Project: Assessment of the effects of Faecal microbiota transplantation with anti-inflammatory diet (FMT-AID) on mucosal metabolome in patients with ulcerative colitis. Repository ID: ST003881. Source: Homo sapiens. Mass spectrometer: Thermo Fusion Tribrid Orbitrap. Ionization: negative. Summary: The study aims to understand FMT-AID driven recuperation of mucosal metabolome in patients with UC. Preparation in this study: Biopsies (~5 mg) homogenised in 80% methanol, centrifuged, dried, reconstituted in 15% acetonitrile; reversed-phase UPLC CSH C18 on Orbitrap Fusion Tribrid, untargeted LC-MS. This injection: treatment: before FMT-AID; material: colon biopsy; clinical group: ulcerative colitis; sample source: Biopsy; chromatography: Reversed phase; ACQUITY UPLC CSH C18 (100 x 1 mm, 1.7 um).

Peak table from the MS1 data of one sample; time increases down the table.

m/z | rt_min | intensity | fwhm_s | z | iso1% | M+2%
187.942 | 10.20 | 1.6e4 | 167 | - | - | -
291.164 | 10.20 | 1.6e4 | 25 | - | - | -
414.323 | 10.20 | 1.5e4 | 9 | - | - | -
556.330 | 10.20 | 1.4e4 | 50 | - | - | -
431.221 | 10.20 | 1.3e4 | 11 | - | - | -
100.926 | 10.20 | 1.2e4 | 178 | - | - | -
510.253 | 10.20 | 1.1e4 | 73 | - | - | -
581.498 | 10.20 | 1.0e4 | 16 | - | - | -
597.305 | 10.23 | 5.7e4 | 62 | 1 | 29 | -
327.164 | 10.23 | 3.3e4 | 149 | - | - | -
323.169 | 10.23 | 2.5e4 | 137 | - | - | -
496.268 | 10.23 | 2.4e4 | 137 | - | - | -
325.173 | 10.23 | 1.9e4 | 130 | - | - | -
408.161 | 10.23 | 1.8e4 | 18 | - | - | -
601.326 | 10.23 | 1.3e4 | 34 | - | - | -
295.138 | 10.23 | 1.0e4 | 16 | - | - | -
258.916 | 10.23 | 1.0e4 | 16 | - | - | -
311.229 | 10.23 | 9.9e3 | 21 | - | - | -
160.976 | 10.23 | 9.7e3 | 21 | - | - | -
509.289 | 10.26 | 7.1e4 | 123 | - | - | -
471.242 | 10.26 | 6.7e4 | 80 | 1 | 26 | -
418.245 | 10.26 | 5.3e4 | 128 | - | - | -
415.226 | 10.26 | 4.9e4 | 126 | 1 | 26 | -
229.181 | 10.26 | 3.3e4 | 12 | - | - | -
363.254 | 10.26 | 2.8e4 | 20 | - | - | -
553.295 | 10.26 | 2.7e4 | 16 | - | - | -
595.289 | 10.26 | 2.3e4 | 91 | - | - | -
309.153 | 10.26 | 2.3e4 | 130 | - | - | -
872.565 | 10.26 | 1.9e4 | 46 | - | - | -
455.248 | 10.26 | 1.4e4 | 112 | - | - | -
114.990 | 10.26 | 9.1e3 | 25 | - | - | -
276.197 | 10.29 | 6.3e4 | 7 | - | - | -
328.162 | 10.29 | 3.8e4 | 62 | 2 | 41 | -
477.250 | 10.29 | 3.8e4 | 11 | - | - | -
305.212 | 10.29 | 3.6e4 | 9 | - | - | -
328.183 | 10.29 | 2.8e4 | 123 | - | - | -
407.188 | 10.29 | 2.6e4 | 69 | - | - | -
325.196 | 10.29 | 1.9e4 | 46 | - | - | -
369.228 | 10.29 | 1.8e4 | 12 | - | - | -
850.561 | 10.29 | 1.8e4 | 52 | 1 | 54 | -
610.542 | 10.29 | 1.7e4 | 69 | - | - | -
333.136 | 10.29 | 1.5e4 | 98 | - | - | -
589.335 | 10.29 | 1.4e4 | 7 | - | - | -
304.914 | 10.29 | 1.3e4 | 43 | - | - | -
535.311 | 10.29 | 1.1e4 | 25 | - | - | -
600.503 | 10.29 | 1.0e4 | 14 | - | - | -
383.223 | 10.32 | 6.8e4 | 7 | - | - | -
241.181 | 10.32 | 5.9e4 | 9 | - | - | -
497.349 | 10.32 | 4.9e4 | 9 | - | - | -
377.273 | 10.32 | 4.2e4 | 71 | 1 | 22 | -
437.268 | 10.32 | 3.4e4 | 133 | - | - | -
392.229 | 10.32 | 2.9e4 | 139 | - | - | -
342.199 | 10.32 | 1.8e4 | 110 | - | - | -
353.180 | 10.32 | 1.5e4 | 146 | - | - | -
459.215 | 10.32 | 1.5e4 | 43 | - | - | -
378.919 | 10.32 | 1.3e4 | 27 | - | - | -
127.015 | 10.32 | 1.2e4 | 36 | - | - | -
533.289 | 10.32 | 1.0e4 | 46 | - | - | -
328.904 | 10.32 | 1.0e4 | 16 | - | - | -
572.291 | 10.32 | 9.8e3 | 32 | - | - | -
483.273 | 10.35 | 7.2e4 | 132 | - | - | -
600.324 | 10.35 | 5.1e4 | 62 | - | - | -
778.561 | 10.35 | 5.0e4 | 57 | 1 | 46 | -
353.216 | 10.35 | 3.4e4 | 50 | - | - | -
341.207 | 10.35 | 3.4e4 | 130 | - | - | -
806.583 | 10.35 | 2.9e4 | 75 | - | - | -
337.184 | 10.35 | 2.3e4 | 123 | - | - | -
536.372 | 10.35 | 1.8e4 | 11 | - | - | -
356.979 | 10.35 | 1.5e4 | 16 | - | - | -
774.529 | 10.35 | 1.5e4 | 41 | - | - | -
557.289 | 10.35 | 1.4e4 | 121 | - | - | -
148.939 | 10.35 | 1.2e4 | 28 | - | - | -
555.273 | 10.35 | 1.1e4 | 107 | - | - | -
786.530 | 10.35 | 1.1e4 | 7 | - | - | -
184.916 | 10.35 | 9.9e3 | 37 | - | - | -
291.160 | 10.38 | 9.1e4 | 12 | 1 | 21 | -
435.275 | 10.38 | 6.4e4 | 5 | - | - | -
589.350 | 10.38 | 5.8e4 | 7 | - | - | -
337.206 | 10.38 | 2.2e4 | 137 | - | - | -
544.377 | 10.38 | 1.6e4 | 37 | - | - | -
283.138 | 10.38 | 1.4e4 | 126 | - | - | -
339.254 | 10.38 | 1.3e4 | 11 | - | - | -
101.941 | 10.38 | 1.1e4 | 28 | - | - | -
249.113 | 10.38 | 9.8e3 | 43 | - | - | -
408.312 | 10.41 | 4.6e4 | 7 | - | - | -
389.270 | 10.41 | 3.6e4 | 7 | - | - | -
91.013 | 10.41 | 3.6e4 | 41 | - | - | -
339.215 | 10.41 | 3.0e4 | 7 | - | - | -
267.197 | 10.41 | 2.4e4 | 28 | - | - | -
129.936 | 10.41 | 2.2e4 | 32 | - | - | -
175.078 | 10.41 | 1.6e4 | 215 | - | - | -
325.248 | 10.41 | 1.3e4 | 45 | - | - | -
363.215 | 10.44 | 9.6e4 | 7 | - | - | -
376.156 | 10.44 | 6.6e4 | 9 | - | - | -
435.359 | 10.44 | 4.2e4 | 7 | - | - | -
171.103 | 10.44 | 2.2e4 | 91 | - | - | -
287.223 | 10.44 | 1.6e4 | 7 | - | - | -
341.270 | 10.44 | 1.4e4 | 11 | - | - | -
207.103 | 10.44 | 1.4e4 | 34 | - | - | -
367.159 | 10.44 | 8.8e3 | 12 | - | - | -
301.217 | 10.50 | 6.8e4 | 7 | - | - | -
355.205 | 10.50 | 5.4e4 | 7 | - | - | -
378.242 | 10.50 | 3.1e4 | 14 | - | - | -
91.013 | 10.50 | 2.7e4 | 21 | - | - | -
375.239 | 10.50 | 2.4e4 | 14 | - | - | -
536.299 | 10.50 | 1.4e4 | 11 | - | - | -
743.413 | 10.53 | 1.0e5 | 9 | 1 | 44 | -
243.197 | 10.53 | 5.9e4 | 9 | - | - | -
323.223 | 10.53 | 1.2e4 | 16 | - | - | -
559.305 | 10.53 | 1.1e4 | 36 | - | - | -
276.172 | 10.56 | 2.0e4 | 109 | - | - | -
283.228 | 10.56 | 2.0e4 | 20 | - | - | -
482.357 | 10.56 | 1.6e4 | 21 | - | - | -
855.596 | 10.56 | 1.4e4 | 43 | 1 | 84 | -
429.174 | 10.56 | 1.1e4 | 7 | - | - | -
381.232 | 10.56 | 1.1e4 | 32 | - | - | -
310.178 | 10.56 | 9.0e3 | 12 | - | - | -
305.176 | 10.59 | 8.3e4 | 16 | 1 | 18 | -
653.345 | 10.59 | 7.0e4 | 9 | - | - | -
315.197 | 10.59 | 6.5e4 | 7 | - | - | -
586.315 | 10.59 | 4.7e4 | 9 | - | - | -
358.145 | 10.59 | 4.3e4 | 7 | - | - | -
726.565 | 10.59 | 3.6e4 | 7 | - | - | -
353.201 | 10.59 | 3.2e4 | 135 | - | - | -
335.264 | 10.59 | 2.4e4 | 103 | - | - | -
852.577 | 10.59 | 2.3e4 | 41 | - | - | -
511.304 | 10.59 | 2.0e4 | 125 | - | - | -
409.236 | 10.59 | 1.9e4 | 135 | - | - | -
510.292 | 10.59 | 1.9e4 | 135 | - | - | -
566.347 | 10.59 | 1.6e4 | 50 | - | - | -
325.148 | 10.59 | 1.4e4 | 153 | - | - | -
379.269 | 10.59 | 1.2e4 | 62 | - | - | -
520.268 | 10.59 | 1.2e4 | 34 | - | - | -
601.326 | 10.59 | 1.2e4 | 11 | - | - | -
333.245 | 10.59 | 9.6e3 | 66 | - | - | -
321.211 | 10.59 | 9.5e3 | 39 | - | - | -
816.577 | 10.59 | 8.8e3 | 14 | - | - | -
459.273 | 10.62 | 7.5e4 | 9 | 1 | 23 | -
285.244 | 10.62 | 6.7e4 | 11 | - | - | -
828.577 | 10.62 | 5.6e4 | 55 | - | - | -
336.110 | 10.62 | 2.7e4 | 12 | - | - | -
249.153 | 10.62 | 2.4e4 | 126 | - | - | -
566.250 | 10.62 | 1.8e4 | 11 | - | - | -
365.231 | 10.62 | 1.7e4 | 7 | - | - | -
626.537 | 10.62 | 1.5e4 | 11 | - | - | -
311.158 | 10.62 | 1.4e4 | 12 | - | - | -
786.530 | 10.62 | 1.2e4 | 73 | - | - | -
199.098 | 10.62 | 1.0e4 | 23 | - | - | -
360.161 | 10.65 | 7.1e4 | 7 | - | - | -
542.313 | 10.65 | 5.1e4 | 18 | 1 | 30 | -
355.322 | 10.65 | 2.6e4 | 14 | - | - | -
503.265 | 10.65 | 1.6e4 | 53 | - | - | -
329.270 | 10.65 | 1.4e4 | 9 | - | - | -
453.263 | 10.65 | 1.1e4 | 34 | - | - | -
749.583 | 10.68 | 2.0e4 | 30 | 1 | 54 | -
419.257 | 10.71 | 9.9e4 | 125 | - | - | -
481.354 | 10.71 | 4.5e4 | 18 | - | - | -
829.581 | 10.71 | 2.7e4 | 61 | - | - | -
606.303 | 10.71 | 2.7e4 | 7 | - | - | -
518.250 | 10.71 | 2.4e4 | 11 | - | - | -
377.246 | 10.71 | 2.2e4 | 119 | - | - | -
447.252 | 10.71 | 1.8e4 | 114 | - | - | -
384.161 | 10.71 | 1.2e4 | 14 | - | - | -
193.992 | 10.71 | 9.2e3 | 46 | - | - | -
367.231 | 10.74 | 2.9e4 | 110 | - | - | -
130.929 | 10.74 | 1.4e4 | 14 | - | - | -
395.263 | 10.74 | 1.4e4 | 105 | - | - | -
243.197 | 10.77 | 5.4e4 | 9 | - | - | -
500.300 | 10.77 | 3.2e4 | 9 | - | - | -
526.284 | 10.77 | 3.2e4 | 9 | - | - | -
284.223 | 10.77 | 3.1e4 | 9 | - | - | -
503.287 | 10.77 | 2.6e4 | 18 | - | - | -
405.174 | 10.77 | 2.1e4 | 11 | - | - | -
592.266 | 10.77 | 2.1e4 | 16 | - | - | -
333.184 | 10.77 | 2.1e4 | 12 | - | - | -
300.124 | 10.77 | 1.9e4 | 36 | - | - | -
500.402 | 10.77 | 1.7e4 | 14 | - | - | -
500.297 | 10.77 | 1.6e4 | 16 | - | - | -
311.179 | 10.77 | 1.5e4 | 30 | - | - | -
412.967 | 10.77 | 1.1e4 | 82 | - | - | -
467.314 | 10.77 | 1.1e4 | 43 | - | - | -
532.302 | 10.77 | 1.1e4 | 11 | - | - | -
325.249 | 10.77 | 1.1e4 | 28 | - | - | -
339.212 | 10.77 | 1.0e4 | 43 | - | - | -
404.265 | 10.77 | 9.6e3 | 73 | - | - | -
333.268 | 10.77 | 9.3e3 | 44 | - | - | -
311.230 | 10.77 | 8.5e3 | 14 | - | - | -
412.286 | 10.80 | 6.9e4 | 46 | - | - | -
355.158 | 10.80 | 6.6e4 | 12 | - | - | -
317.212 | 10.80 | 5.2e4 | 9 | - | - | -
442.167 | 10.80 | 4.7e4 | 14 | 1 | 19 | -
353.216 | 10.80 | 3.1e4 | 69 | - | - | -
239.060 | 10.80 | 2.0e4 | 12 | - | - | -
297.163 | 10.80 | 1.6e4 | 48 | - | - | -
500.159 | 10.80 | 1.5e4 | 12 | - | - | -
325.238 | 10.80 | 1.4e4 | 12 | - | - | -
165.019 | 10.80 | 9.9e3 | 46 | - | - | -
251.020 | 10.80 | 9.4e3 | 18 | - | - | -
492.182 | 10.80 | 9.3e3 | 9 | - | - | -
452.287 | 10.80 | 9.2e3 | 12 | - | - | -
